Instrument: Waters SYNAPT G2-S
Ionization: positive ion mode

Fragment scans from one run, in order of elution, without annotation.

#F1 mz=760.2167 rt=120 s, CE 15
147.0668:38 207.0343:20 221.0834:48 281.0493:100 281.0556:27 282.0500:65 283.0520:33 326.9659:22 341.0124:38 343.0106:30

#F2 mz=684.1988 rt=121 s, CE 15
207.0310:68 221.0854:71 266.9986:52 281.0497:37 341.0129:68 341.0199:100 342.0157:61 355.0707:42 429.0880:45 430.0879:32

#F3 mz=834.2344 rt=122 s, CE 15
221.0849:70 223.0817:23 266.9983:26 281.0487:81 282.0514:39 283.0485:36 341.0149:18 355.0681:100 356.0686:64 357.0638:50

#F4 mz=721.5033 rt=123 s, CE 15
119.0490:72 144.9324:65 265.9217:72 300.2904:67 313.3070:72 417.7676:77 435.2932:81 467.3837:63 635.3516:77 688.7694:100

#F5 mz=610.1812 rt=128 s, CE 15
221.0837:45 265.0161:17 266.9982:96 268.9980:23 281.0503:70 282.0505:25 355.0716:100 356.0696:51 400.9816:21 401.9796:22

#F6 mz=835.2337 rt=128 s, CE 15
221.0857:97 266.9991:31 269.0009:40 281.0517:66 282.0482:34 283.0464:47 343.0171:27 355.0701:100 356.0706:82 357.0636:86

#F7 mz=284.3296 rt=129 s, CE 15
149.0974:6 150.0518:5 197.1115:5 199.1448:5 202.0917:5 224.9199:5 236.2021:5 243.0968:5 256.0574:7 284.3322:100

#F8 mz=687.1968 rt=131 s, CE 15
147.0645:47 207.0322:55 208.0332:21 221.0832:40 266.9996:26 268.9934:16 342.0163:41 343.0172:100 357.0694:44 431.0851:31

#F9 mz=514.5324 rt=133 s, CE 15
226.2535:17 240.2674:16 240.2732:13 241.2685:13 325.3260:6 409.2551:5 422.4693:55 423.4665:7 423.4803:35 514.5322:100

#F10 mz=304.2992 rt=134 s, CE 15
100.8711:4 122.0908:3 132.0814:4 207.1154:4 212.2373:90 213.2422:11 262.1823:6 266.7743:9 285.9342:4 304.2978:100

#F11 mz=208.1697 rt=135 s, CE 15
150.0919:8 162.0925:33 176.1087:13 177.1146:8 178.1232:39 187.1731:15 192.1385:88 193.1424:32 193.1486:22 208.1693:100

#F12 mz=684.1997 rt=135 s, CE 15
147.0654:23 207.0309:47 221.0841:51 266.9981:29 281.0515:23 341.0178:100 342.0182:41 355.0717:25 429.0870:58 430.0897:22

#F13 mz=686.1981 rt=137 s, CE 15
207.0323:40 221.0843:43 222.0853:34 341.0122:31 341.0196:83 342.0180:100 343.0157:86 429.0874:32 430.0883:35 431.0819:64

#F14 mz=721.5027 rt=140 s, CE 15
107.0870:16 112.8979:19 116.8911:23 244.1187:17 283.0178:16 551.4007:16 602.6518:21 657.2645:41 703.5327:18 721.4934:100

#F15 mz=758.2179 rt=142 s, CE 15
147.0657:20 207.0320:20 221.0850:32 266.9983:15 281.0506:100 282.0526:25 326.9668:18 341.0166:49 342.0159:16 415.0343:18

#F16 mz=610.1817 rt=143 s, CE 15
221.0834:40 266.9996:89 268.0005:21 268.9982:19 281.0508:87 282.0499:18 355.0684:100 356.0685:53 357.0703:22 400.9785:20

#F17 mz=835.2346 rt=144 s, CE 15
171.9807:33 207.0320:48 267.0004:55 268.9973:33 281.0511:76 282.0510:76 283.0436:32 355.0700:84 356.0678:73 357.0662:100

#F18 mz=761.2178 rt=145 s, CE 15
207.0313:36 281.0494:77 282.0469:29 282.0549:30 283.0496:100 341.0111:30 341.0193:35 343.0132:31 344.0171:23 505.1020:24

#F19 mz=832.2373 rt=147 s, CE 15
147.0660:27 221.0845:44 266.9986:24 281.0509:50 282.0518:12 326.9647:12 341.0157:27 355.0691:100 356.0687:28 357.0675:17

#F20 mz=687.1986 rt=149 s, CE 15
221.0833:40 222.0836:44 223.0839:59 267.0004:54 283.0457:46 341.0188:90 342.0184:65 343.0130:100 357.0656:77 431.0765:34

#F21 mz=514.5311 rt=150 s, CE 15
112.8935:3 240.2679:16 240.2727:14 292.9832:5 301.1384:4 391.8759:4 422.4697:59 423.4655:6 423.4788:17 514.5317:100

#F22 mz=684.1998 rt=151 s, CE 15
147.0660:29 207.0322:47 221.0853:49 341.0179:100 342.0176:28 343.0143:28 355.0692:46 400.9825:17 429.0875:63 431.0865:17

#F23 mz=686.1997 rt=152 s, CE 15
147.0667:42 221.0866:50 222.0861:28 266.9980:30 281.0512:36 341.0175:100 342.0179:67 343.0186:61 355.0693:45 431.0885:59

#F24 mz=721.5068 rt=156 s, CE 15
112.8950:22 210.0149:34 309.1932:25 315.0757:25 438.1159:22 469.3490:23 694.5582:22 704.4319:35 721.4963:100 721.5114:38

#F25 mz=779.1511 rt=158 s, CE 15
101.1077:15 114.8919:19 161.0992:11 228.1238:13 446.0479:13 505.4162:12 514.9609:15 581.0355:11 779.1395:39 779.1573:100

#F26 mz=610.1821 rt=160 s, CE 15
147.0660:23 221.0833:45 266.9982:74 281.0473:21 281.0533:29 283.0527:13 355.0683:100 356.0689:37 357.0656:16 400.9826:16

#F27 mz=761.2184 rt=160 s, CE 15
147.0658:21 207.0316:25 221.0827:21 281.0501:100 282.0513:21 283.0464:42 341.0195:33 342.0140:28 343.0177:29 761.2126:24

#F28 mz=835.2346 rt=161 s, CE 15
147.0660:67 207.0340:54 221.0835:82 222.0870:60 268.9994:39 281.0525:100 283.0492:96 355.0704:96 356.0676:55 357.0633:59

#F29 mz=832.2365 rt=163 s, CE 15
147.0661:28 207.0309:26 221.0849:64 266.9954:29 281.0511:71 341.0152:24 355.0692:100 356.0698:39 415.0349:18 832.2385:16

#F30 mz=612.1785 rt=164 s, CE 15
221.0826:62 266.9963:51 267.0031:58 268.0000:58 269.0013:40 281.0527:51 355.0644:44 356.0668:87 357.0664:100 358.0725:39

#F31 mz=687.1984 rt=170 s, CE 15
207.0339:100 266.9970:45 341.0177:59 342.0199:85 343.0129:89 343.0200:58 344.0141:56 357.0652:69 429.0877:62 431.0866:65

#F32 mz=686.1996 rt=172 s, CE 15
207.0317:80 221.0847:59 281.0515:58 341.0156:100 342.0153:42 342.0243:37 343.0161:83 355.0663:57 429.0895:58 430.0839:35

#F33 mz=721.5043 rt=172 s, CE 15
112.8963:83 133.0867:42 171.0143:32 207.8992:42 287.7708:25 320.3381:29 499.4860:30 535.5257:25 710.0946:23 721.4966:100

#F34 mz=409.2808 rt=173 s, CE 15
112.8948:84 113.0616:47 135.0619:49 188.1099:49 190.1534:45 298.1541:49 301.1409:100 324.3271:84 331.3031:51 409.2838:51

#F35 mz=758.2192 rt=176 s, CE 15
147.0658:21 207.0319:21 221.0836:22 281.0505:100 282.0502:28 283.0490:15 326.9642:17 341.0168:39 429.0898:13 503.1081:13

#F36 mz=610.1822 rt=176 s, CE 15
147.0663:19 221.0846:48 265.0190:12 266.9990:67 268.9945:9 281.0513:53 355.0686:100 356.0700:41 357.0661:18 400.9833:13

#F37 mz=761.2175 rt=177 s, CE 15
147.0653:35 221.0822:31 223.0810:27 281.0508:100 282.0516:55 283.0486:47 284.0493:36 341.0204:23 343.0182:33 505.1100:17

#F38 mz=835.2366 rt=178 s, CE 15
207.0335:34 221.0833:73 222.0884:31 223.0809:35 266.9968:34 281.0523:100 282.0571:34 355.0679:70 356.0707:85 357.0666:95

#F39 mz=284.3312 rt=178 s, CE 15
120.0009:5 124.0383:5 166.1417:4 179.0922:6 209.1240:9 259.1621:4 261.2380:4 263.9443:4 267.1067:4 284.3289:100

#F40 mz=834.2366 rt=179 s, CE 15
147.0659:32 221.0831:68 267.0002:37 281.0497:85 282.0527:56 355.0626:40 355.0717:100 356.0697:84 357.0686:71 834.2350:43

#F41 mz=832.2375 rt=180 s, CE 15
147.0639:16 207.0312:18 221.0854:58 266.9980:36 281.0514:79 326.9675:25 341.0125:24 341.0211:21 355.0692:100 356.0684:35

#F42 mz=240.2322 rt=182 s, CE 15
110.0823:55 126.0574:63 139.0885:57 140.9702:100 151.0850:57 158.9814:90 168.1087:55 197.1607:59 205.1695:55 213.1060:67

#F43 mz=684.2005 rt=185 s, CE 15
207.0319:29 221.0841:41 266.9988:23 281.0511:28 324.9831:19 341.0171:100 342.0170:29 355.0708:38 429.0882:42 430.0899:20

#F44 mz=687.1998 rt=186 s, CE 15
207.0316:67 222.0880:33 325.9898:36 341.0189:58 342.0124:48 342.0226:30 343.0168:100 357.0693:48 430.0950:35 431.0826:32

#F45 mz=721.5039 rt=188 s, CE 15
114.8930:80 207.0314:80 209.0122:87 318.9065:99 366.2253:95 390.7302:80 599.3698:95 628.7824:82 663.4139:82 721.4977:100

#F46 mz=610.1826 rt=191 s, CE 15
147.0657:22 221.0838:63 266.9990:99 267.9997:22 281.0512:44 355.0627:34 355.0695:100 356.0688:29 357.0662:20 400.9849:22

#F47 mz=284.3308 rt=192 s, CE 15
105.0723:3 112.9221:3 135.0946:3 135.9822:29 148.1133:5 150.0933:7 178.9624:4 217.1239:4 230.1905:4 284.3307:100

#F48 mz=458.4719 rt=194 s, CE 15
212.2301:7 212.2373:29 213.2400:7 324.9872:6 366.4057:100 366.4180:14 367.4130:22 384.9582:9 440.4243:10 458.4711:97

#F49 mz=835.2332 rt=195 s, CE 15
207.0313:31 221.0833:76 266.9971:32 268.9974:48 281.0513:79 282.0478:35 283.0475:49 355.0675:100 356.0658:74 357.0685:84

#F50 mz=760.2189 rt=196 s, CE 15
147.0637:28 207.0325:20 221.0857:23 266.9964:22 281.0500:100 282.0540:42 283.0544:23 341.0155:37 342.0179:25 355.0699:30

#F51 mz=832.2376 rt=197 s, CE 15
147.0647:17 207.0316:16 221.0855:45 266.9977:31 281.0465:33 281.0539:27 341.0145:31 355.0680:100 356.0713:23 357.0657:18

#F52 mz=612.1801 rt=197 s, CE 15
221.0828:56 223.0793:57 267.9958:53 268.9966:46 281.0529:97 282.0516:51 283.0456:42 283.0533:40 356.0696:85 357.0667:100

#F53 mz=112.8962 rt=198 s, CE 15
100.5016:100

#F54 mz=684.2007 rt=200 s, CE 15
147.0666:22 207.0319:32 221.0853:46 266.9992:26 341.0169:100 342.0171:29 343.0154:26 355.0694:34 429.0868:42 430.0868:28

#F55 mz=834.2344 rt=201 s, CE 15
147.0659:27 207.0311:30 221.0846:55 266.9965:37 281.0511:93 282.0505:34 341.0173:29 355.0697:100 356.0699:59 357.0686:56

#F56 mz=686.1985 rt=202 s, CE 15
147.0654:45 207.0308:43 221.0826:63 266.9985:38 267.9975:52 341.0182:100 342.0171:67 343.0219:51 357.0705:52 431.0855:40

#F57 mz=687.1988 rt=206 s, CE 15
147.0669:40 207.0337:64 221.0849:58 341.0172:98 342.0140:45 342.0201:94 343.0108:72 357.0737:41 431.0803:100 687.1895:40

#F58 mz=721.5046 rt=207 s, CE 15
281.0503:37 300.2557:37 500.7949:45 512.4306:43 550.4414:37 576.2217:42 588.0626:45 694.4365:54 707.4623:48 721.5029:100

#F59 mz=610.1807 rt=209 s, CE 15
147.0668:18 221.0846:41 266.9993:75 267.9972:17 281.0508:50 282.0511:21 326.9648:12 355.0678:100 356.0723:28 400.9870:16

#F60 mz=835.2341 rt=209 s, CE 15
207.0336:26 221.0853:43 267.0006:25 281.0518:61 282.0544:25 283.0493:36 355.0690:100 356.0671:39 357.0676:62 835.2305:35

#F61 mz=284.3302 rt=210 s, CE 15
133.0855:5 160.1128:5 181.0563:6 192.9786:4 225.0739:4 247.0018:4 250.9702:3 268.1649:3 268.3014:6 284.3310:100

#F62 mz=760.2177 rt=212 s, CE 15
147.0667:30 207.0333:24 221.0845:26 281.0496:100 282.0513:34 283.0477:41 341.0174:34 342.0181:24 343.0143:15 356.0702:16

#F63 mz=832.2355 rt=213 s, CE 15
207.0325:15 221.0827:50 266.9987:28 281.0509:80 282.0511:25 341.0175:28 355.0695:100 356.0715:38 357.0645:22 415.0358:13

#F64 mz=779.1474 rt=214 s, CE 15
115.1051:23 173.9505:24 209.0096:29 385.0393:27 440.4228:40 500.3930:30 537.4835:21 696.3156:24 765.9735:20 779.1368:100

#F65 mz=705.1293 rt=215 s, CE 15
114.8919:20 160.9035:13 176.8788:15 277.2158:16 322.7151:13 389.1071:15 448.3071:21 483.1798:16 558.6783:18 705.1306:100

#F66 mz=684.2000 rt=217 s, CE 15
207.0336:42 221.0858:47 266.9982:35 281.0491:30 324.9872:18 341.0161:100 342.0166:33 355.0692:40 429.0877:71 430.0879:26

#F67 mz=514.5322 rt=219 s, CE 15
240.2667:46 240.2728:13 268.2947:8 343.9238:6 374.6539:6 422.4645:21 422.4724:56 423.4650:9 423.4734:6 514.5336:100

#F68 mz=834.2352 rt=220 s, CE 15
147.0638:24 207.0331:28 221.0853:76 266.9989:44 281.0504:96 282.0500:42 341.0188:24 355.0695:100 356.0658:27 357.0666:50

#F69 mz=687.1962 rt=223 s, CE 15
209.0311:59 221.0826:61 267.9992:48 341.0226:54 342.0192:80 343.0128:100 343.0193:93 344.0156:76 357.0655:56 431.0854:99

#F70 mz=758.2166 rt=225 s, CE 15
147.0654:25 207.0322:15 221.0834:28 281.0503:100 282.0530:23 341.0175:46 342.0171:15 355.0699:14 415.0333:16 429.0836:13

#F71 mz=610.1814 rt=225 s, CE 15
147.0662:25 221.0843:65 222.0845:18 266.9991:77 268.0015:18 268.9944:19 281.0499:81 355.0695:100 356.0702:38 400.9805:20

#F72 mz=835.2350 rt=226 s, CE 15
221.0820:48 267.0004:46 268.9952:38 281.0509:100 282.0471:42 283.0501:87 342.0195:44 343.0193:33 355.0676:77 357.0659:99

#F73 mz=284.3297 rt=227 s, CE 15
143.0878:6 164.1105:6 184.1758:8 188.9691:7 194.9571:7 242.1712:9 252.9535:14 267.2155:6 270.2812:12 284.3281:100

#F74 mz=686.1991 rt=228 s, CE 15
207.0320:38 222.0885:37 341.0182:100 342.0181:88 343.0117:73 343.0208:53 356.0691:45 357.0662:32 430.0859:32 431.0840:48

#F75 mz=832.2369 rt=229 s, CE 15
147.0656:23 207.0313:15 221.0837:44 222.0878:15 266.9994:27 281.0499:81 282.0513:22 341.0179:27 355.0699:100 356.0683:44

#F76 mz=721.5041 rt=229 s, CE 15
112.8941:14 119.0846:14 152.0692:100 289.7706:15 295.2079:15 322.7166:16 536.2946:15 653.6744:33 672.2877:16 721.4934:29

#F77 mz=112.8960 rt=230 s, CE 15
104.3100:100

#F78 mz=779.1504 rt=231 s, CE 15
116.8907:7 117.1110:100 246.7827:8 435.1339:9 509.4548:12 586.4934:8 703.3750:9 727.9124:8 737.8325:11 779.1548:40

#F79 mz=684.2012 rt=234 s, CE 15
147.0666:27 207.0322:42 221.0832:41 266.9993:21 281.0502:40 341.0165:100 341.0230:35 355.0716:36 429.0865:44 430.0895:23

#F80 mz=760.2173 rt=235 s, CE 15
147.0653:32 207.0332:28 221.0840:32 266.9996:22 281.0507:100 282.0489:27 283.0477:56 326.9605:20 341.0158:50 342.0164:21

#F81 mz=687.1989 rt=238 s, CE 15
147.0677:39 207.0340:55 221.0848:58 342.0184:100 343.0129:47 344.0116:58 358.0636:34 429.0850:42 431.0842:51 432.0884:34

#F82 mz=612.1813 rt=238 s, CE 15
221.0846:63 266.9989:36 267.9980:27 281.0491:34 282.0517:29 311.7116:100 355.0679:31 356.0694:64 357.0665:69 401.9826:26

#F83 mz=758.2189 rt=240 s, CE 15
147.0659:32 207.0320:26 221.0846:29 281.0515:100 282.0519:30 283.0453:16 326.9657:19 341.0190:49 342.0145:15 415.0350:20

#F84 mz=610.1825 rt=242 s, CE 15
221.0848:61 266.9988:84 268.9980:19 281.0510:62 326.9670:18 355.0625:35 355.0717:100 356.0705:62 357.0663:23 400.9815:28

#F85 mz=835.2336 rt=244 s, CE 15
207.0324:39 222.0830:36 267.0035:30 267.9933:25 281.0493:45 282.0510:56 283.0441:37 355.0684:100 356.0697:60 357.0682:61

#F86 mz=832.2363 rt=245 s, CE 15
147.0668:19 207.0308:16 221.0859:42 266.9982:26 281.0510:53 282.0538:13 341.0122:15 341.0207:14 355.0689:100 356.0674:22

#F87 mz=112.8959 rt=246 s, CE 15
106.2420:94 106.6025:88 108.5872:100

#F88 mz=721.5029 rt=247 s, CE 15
154.1221:42 240.8636:42 316.8102:40 444.3592:48 485.9215:45 612.7460:39 646.2715:48 687.8850:39 703.9434:43 721.5042:100

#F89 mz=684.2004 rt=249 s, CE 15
147.0661:21 207.0329:42 221.0847:49 266.9999:34 281.0515:25 341.0163:100 342.0185:31 355.0680:30 429.0826:23 430.0883:22

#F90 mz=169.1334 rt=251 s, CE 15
101.0409:36 110.0814:67 111.0919:29 126.0500:38 141.0728:100 157.0618:33 158.0620:35 169.1361:25

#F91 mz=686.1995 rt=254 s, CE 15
207.0324:50 221.0817:69 266.9976:36 341.0173:100 342.0211:61 343.0140:75 356.0706:28 429.0867:44 430.0872:45 431.0875:44

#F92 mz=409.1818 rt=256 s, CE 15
115.1036:36 197.0900:41 201.1607:38 243.1257:58 272.2473:40 273.1210:40 320.0068:33 353.2189:71 392.3864:38 409.1773:100

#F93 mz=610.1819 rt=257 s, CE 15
147.0652:24 221.0841:40 222.0846:13 266.9988:71 268.9966:12 281.0497:44 355.0686:100 356.0631:9 356.0739:18 400.9816:25

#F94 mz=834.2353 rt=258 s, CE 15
147.0656:47 221.0852:71 266.9999:48 281.0497:78 282.0529:56 283.0471:31 342.0202:27 355.0704:100 356.0708:66 357.0668:88

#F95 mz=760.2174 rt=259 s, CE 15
147.0666:32 207.0332:18 221.0851:28 281.0516:100 282.0511:51 283.0481:43 341.0157:36 342.0165:21 343.0098:13 355.0667:14

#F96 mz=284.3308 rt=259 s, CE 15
142.0735:4 143.0778:4 149.0742:4 161.1359:4 190.1317:4 190.9832:3 226.2191:4 228.0835:4 240.2320:4 284.3312:100

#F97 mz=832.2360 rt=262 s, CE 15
147.0652:12 207.0333:12 221.0839:34 266.9990:28 281.0511:49 282.0508:15 341.0184:21 355.0692:100 356.0703:25 415.0349:11

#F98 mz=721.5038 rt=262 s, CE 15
119.9010:100 215.8425:47 240.2669:31 382.8896:27 425.3781:24 505.6939:25 536.8410:27 582.4673:32 630.1788:41 672.4462:38

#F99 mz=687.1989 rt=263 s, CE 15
122.1609:34 149.0447:30 221.0827:71 283.0454:30 341.0141:98 342.0194:100 343.0081:37 343.0186:81 344.0118:40 432.0809:32

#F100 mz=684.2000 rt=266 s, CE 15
147.0663:20 207.0314:26 221.0849:36 266.9985:24 281.0488:27 341.0168:100 342.0176:38 343.0171:19 355.0679:29 429.0875:51
